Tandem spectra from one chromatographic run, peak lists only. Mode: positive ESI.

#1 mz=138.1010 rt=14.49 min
          ProductMz  relative abundance
            80.9500                   5
            81.0563                   5
            95.0636                   6
            96.8987                   5
            97.0782                   4
           119.0565                   7
           122.0819                   7
           138.1003                 100

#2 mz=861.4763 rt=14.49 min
          ProductMz  relative abundance
            90.9750                   1
           145.0172                   1
           150.9978                   1
           230.9806                   1
           270.9850                  10
           301.2110                   5
           329.0235                   4
           337.2760                   1
           337.2933                   1
           354.8930                   1
           516.4720                   2
           583.2499                  17
           584.2551                   2
           585.2313                   1
           586.2988                   1
           601.2118                   1
           605.2343                  15
           606.2339                   5
           608.2380                   1
           617.5120                   1
           639.4966                   4
           640.4912                   2
           694.3784                   1
           782.6733                   1
           816.8329                   1
           849.4716                   1
           859.4976                   2
           861.4728                 100

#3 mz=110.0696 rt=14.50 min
          ProductMz  relative abundance
            97.0080                  10
           100.0128                   2
           106.0134                  13
           107.0113                   9
           107.9601                   2
           110.0705                 100

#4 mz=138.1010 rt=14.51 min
          ProductMz  relative abundance
            92.0496                   6
            98.0947                   5
           116.9702                   4
           121.0758                   8
           122.0820                   5
           138.1007                 100

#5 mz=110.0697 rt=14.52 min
          ProductMz  relative abundance
            88.0058                   5
            88.9793                   2
            97.0084                   8
            98.0088                   4
           100.0017                   2
           100.0130                   3
           106.0148                   5
           110.0695                 100

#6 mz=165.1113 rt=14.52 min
          ProductMz  relative abundance
            84.0838                   3
           100.0564                   9
           104.9488                   4
           107.0566                   6
           116.9446                   4
           121.0735                   5
           123.1036                  10
           124.0867                   9
           124.0984                   8
           125.0835                  13
           136.1025                   6
           138.0694                   5
           148.0871                  28
           149.0735                   6
           150.0644                   6
           162.0920                   6
           165.1118                 100

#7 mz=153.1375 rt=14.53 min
          ProductMz  relative abundance
            84.0800                   8
            88.0752                   9
            93.0277                  10
            96.0572                   7
           110.0529                   8
           110.0665                  11
           113.1116                  13
           124.0867                   7
           126.0892                   8
           134.0602                  11
           135.0433                   7
           135.0617                   7
           136.0750                   9
           153.1351                 100

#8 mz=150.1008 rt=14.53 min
          ProductMz  relative abundance
            80.9469                  11
            81.0555                   3
            82.9419                  11
           108.0490                   5
           110.0835                   8
           111.0679                   6
           117.9731                   6
           133.0743                   7
           150.1001                 100

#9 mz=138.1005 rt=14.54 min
          ProductMz  relative abundance
            81.0560                   3
            96.0502                   5
            97.0757                   4
           110.0690                   5
           111.0550                   5
           115.9637                   5
           121.0731                  10
           122.0822                   4
           138.1010                 100

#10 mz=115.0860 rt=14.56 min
          ProductMz  relative abundance
           100.0062                  16
           115.0841                 100

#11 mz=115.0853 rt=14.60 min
          ProductMz  relative abundance
            90.9990                   7
           110.9570                  18
           115.0856                 100

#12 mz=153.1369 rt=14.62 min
          ProductMz  relative abundance
            81.0393                   5
            83.0576                   9
            95.0586                   5
           111.0551                   6
           111.0725                   8
           111.0895                   3
           112.0841                   6
           125.1053                   5
           134.0952                   7
           135.0644                   4
           135.0869                   4
           153.1371                 100

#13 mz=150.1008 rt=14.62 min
          ProductMz  relative abundance
           109.0733                   5
           110.0527                   5
           110.0693                   3
           123.0948                   6
           134.0750                   4
           135.0545                   8
           148.0155                   5
           150.1009                 100

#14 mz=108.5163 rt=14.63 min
          ProductMz  relative abundance
            97.0076                  30
            98.0116                  32
            99.5111                  74
           108.5184                 100

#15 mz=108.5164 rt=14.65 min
          ProductMz  relative abundance
            86.9950                   5
            88.0033                  21
            96.0086                   7
            97.0084                   8
            98.0127                 100
            98.9497                   5

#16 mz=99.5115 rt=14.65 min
          ProductMz  relative abundance
            78.9970                   6
            88.0028                  48
            92.9453                   9
            97.0084                 100
            98.0061                  16

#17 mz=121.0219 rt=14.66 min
          ProductMz  relative abundance
            77.9295                  28
            78.9281                  63
            80.9286                  56
            87.9782                  65
            88.0059                  39
            96.9384                  72
            97.0097                  89
            97.0280                  59
            98.0085                  67
            98.9446                  48
           100.0133                  69
           104.9498                  46
           106.0109                  43
           111.0208                  80
           112.9623                  98
           114.9527                  30
           114.9810                 100
           117.9624                  39
           118.9665                  85

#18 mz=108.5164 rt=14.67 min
          ProductMz  relative abundance
            78.9959                   4
            86.0263                   9
            87.0026                  92
            87.0367                   4
            96.0082                  44
            96.0559                   4
            97.0093                  10
            98.0132                 100
           102.0129                   4
           104.0351                   6
           105.0133                   6

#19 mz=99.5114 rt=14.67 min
          ProductMz  relative abundance
            78.9981                   5
            87.0038                  10
            88.0034                  46
            89.0014                   6
            96.0079                  20
            97.0086                 100
            98.0052                  18

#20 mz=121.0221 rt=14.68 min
          ProductMz  relative abundance
            88.0196                  72
            97.0112                  40
            97.0275                 100
            98.0020                  34
           111.9666                  27
           112.9076                  10
           112.9636                  21
           113.9607                  16
           114.9774                  44
           115.9546                  19
           117.9757                  11
           118.9654                  21

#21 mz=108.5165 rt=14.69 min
          ProductMz  relative abundance
            76.9998                   6
            77.9976                  15
            78.1128                   4
            82.9977                   5
            86.0067                  13
            87.0036                 100
            88.9530                   5
            89.0104                   6
            90.9425                   4
            91.0838                   6
            95.0077                   5
            96.0090                 100
            97.0063                  13
            97.0288                   4
            97.9509                   5
            98.0131                  53
            99.0123                  10
           100.0033                   5
           104.0332                   6
           105.0131                  19
           106.0138                  13

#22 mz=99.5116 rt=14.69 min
          ProductMz  relative abundance
            87.0033                  21
            88.0036                  32
            88.0228                   6
            89.0027                   5
            96.0086                  30
            97.0086                 100
            98.0069                  19

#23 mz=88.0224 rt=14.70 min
          ProductMz  relative abundance
            86.5056                 100

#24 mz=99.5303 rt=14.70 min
          ProductMz  relative abundance
            77.9989                   7
            78.9961                   8
            79.0195                   9
            87.0033                 100
            88.0037                  46
            88.0222                  12
            90.9480                   7
            96.0078                  66
            96.8819                   4
            97.0076                  96
            97.0301                   8
            98.0082                  27
            98.0274                   5

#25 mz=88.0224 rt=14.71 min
          ProductMz  relative abundance
            77.9990                 100
            88.0239                  70

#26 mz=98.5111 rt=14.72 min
          ProductMz  relative abundance
            77.9982                  10
            87.0032                  74
            88.0044                  13
            90.9462                   6
            95.0111                   7
            96.0092                 100
            97.0085                  13

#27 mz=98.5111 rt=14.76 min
          ProductMz  relative abundance
            77.9978                   5
            86.0049                   6
            87.0037                 100
            90.9471                  14
            95.0112                  11
            96.0086                  86
            97.0080                   5

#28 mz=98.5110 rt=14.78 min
          ProductMz  relative abundance
            77.9986                   7
            87.0034                 100
            88.0031                   6
            90.9463                   9
            95.0100                   7
            96.0080                  76
            97.0084                   8

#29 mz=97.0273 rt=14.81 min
          ProductMz  relative abundance
            77.9972                  11
            87.0036                 100
            94.0039                   6
            95.0139                   9

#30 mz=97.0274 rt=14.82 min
          ProductMz  relative abundance
            86.0053                  23
            87.0035                 100
            88.9488                   7
            90.9462                  11
            95.0121                  19

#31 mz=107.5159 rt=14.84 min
          ProductMz  relative abundance
            86.0059                 100
            94.9124                  19
            94.9648                  15
            95.0096                  60
            97.0004                  25

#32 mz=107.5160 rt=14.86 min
          ProductMz  relative abundance
            78.9951                  34
            86.0029                  73
            87.0024                 100
            93.0186                  31
            95.0102                  47
            97.9524                  39
           100.9445                  50

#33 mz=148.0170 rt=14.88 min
          ProductMz  relative abundance
            97.9692                   5
           112.9571                   6
           114.9690                   8
           122.9709                   8
           123.9622                  39
           124.0146                  17
           128.9477                  12
           130.0054                  17
           131.9727                  14
           132.0054                   9
           133.9589                  12
           139.9562                   7
           148.0162                 100

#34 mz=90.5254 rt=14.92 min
          ProductMz  relative abundance
            87.0034                 100
            88.0216                   5

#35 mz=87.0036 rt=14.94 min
          ProductMz  relative abundance
            77.9968                   6
            84.9576                  18
            87.0032                 100

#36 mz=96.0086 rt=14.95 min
          ProductMz  relative abundance
            86.0084                  15
            87.0040                 100
            88.0021                   5
            96.0079                  60

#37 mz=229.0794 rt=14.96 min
          ProductMz  relative abundance
            91.0523                   8
           114.9703                  41
           119.9727                   8
           123.9415                   8
           124.9553                  14
           128.9490                  27
           140.0603                   7
           140.9739                   6
           141.9484                   6
           145.9278                  28
           146.9558                  15
           147.9604                   6
           153.0638                  10
           153.9544                  12
           158.0750                  10
           163.9391                  70
           175.0399                  14
           181.9505                  96
           182.9541                   6
           185.9676                   7
           186.9534                 100
           187.0370                  16
           187.9589                  12
           188.0772                   7
           194.9883                   8
           204.9319                   8
           204.9654                  70
           213.0557                  13

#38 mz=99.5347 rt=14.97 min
          ProductMz  relative abundance
            77.9986                   4
            86.0059                   8
            87.0036                 100
            88.0039                   5
            88.0221                   5
            90.9462                  13
            95.0105                  18
            96.0087                 100
            97.0085                   8
            97.9530                   4

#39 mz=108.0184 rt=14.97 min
          ProductMz  relative abundance
            77.9977                  10
            86.0061                   6
            87.0037                 100
            90.9487                   5
            95.0114                  14
            96.0081                  48
            97.0063                  10
            99.0122                  12
            99.9463                  11
           104.0147                   6
           105.0136                   6
           106.0175                   7

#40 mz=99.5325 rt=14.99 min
          ProductMz  relative abundance
            77.9981                  12
            86.0063                   7
            87.0034                 100
            88.0022                   5
            90.9483                   5
            96.0084                  65
            97.0094                  11

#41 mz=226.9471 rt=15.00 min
          ProductMz  relative abundance
            90.9588                  11
           100.9362                   9
           113.9654                  17
           114.9708                   8
           116.0637                  10
           128.9574                  11
           131.0494                   8
           141.9584                   9
           146.9606                  16
           156.9742                  11
           157.0174                  15
           159.9659                  14
           161.9703                  15
           163.9400                  52
           169.0630                  11
           175.0422                  12
           179.9568                  14
           179.9800                  18
           181.8965                   8
           181.9485                 100
           184.9672                  20
           185.0598                   8
           185.9692                  11
           186.0579                   8
           186.9557                  72
           187.9557                  11
           202.9765                  20
           204.9656                  46

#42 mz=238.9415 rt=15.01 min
          ProductMz  relative abundance
           115.9759                   6
           151.8975                   7
           167.9184                  16
           168.9207                  16
           169.9292                  24
           171.9265                   8
           174.9022                   5
           176.9811                   8
           179.0990                   8
           179.9274                   8
           180.9100                   4
           183.9125                  36
           185.9303                   7
           186.9314                  15
           195.9082                   8
           196.9889                   7
           201.9225                  21
           203.9332                  17
           208.9462                   7
           213.8946                   7
           213.9205                 100
           214.9224                  13
           219.9390                  14
           231.8749                   6
           231.9327                  58
           236.9184                  15
           236.9359                  17

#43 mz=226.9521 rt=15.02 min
          ProductMz  relative abundance
            90.9444                  21
           100.9378                  13
           114.9679                  36
           118.9380                  35
           128.9521                  12
           141.9511                  10
           142.9649                  26
           143.9556                  11
           145.9299                  37
           146.9657                  12
           153.9553                  11
           157.0641                  15
           158.0667                   9
           159.9657                  16
           161.9681                  10
           162.9416                  10
           163.9402                  72
           174.9838                  23
           177.9821                  12
           178.9885                  12
           179.9547                  12
           179.9815                  10
           181.9486                 100
           184.9646                  50
           185.9304                   9
           186.9554                  42
           204.9622                  31
           226.9511                  12

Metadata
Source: Citrus sinensis
Mass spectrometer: maXis 4G
Preparation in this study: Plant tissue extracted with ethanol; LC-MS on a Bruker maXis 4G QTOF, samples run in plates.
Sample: hlb disease rating: 2; material: Roots; health: Unclassified; strain: Parson Brown; genotype: rootstock: Sour Orange
Title: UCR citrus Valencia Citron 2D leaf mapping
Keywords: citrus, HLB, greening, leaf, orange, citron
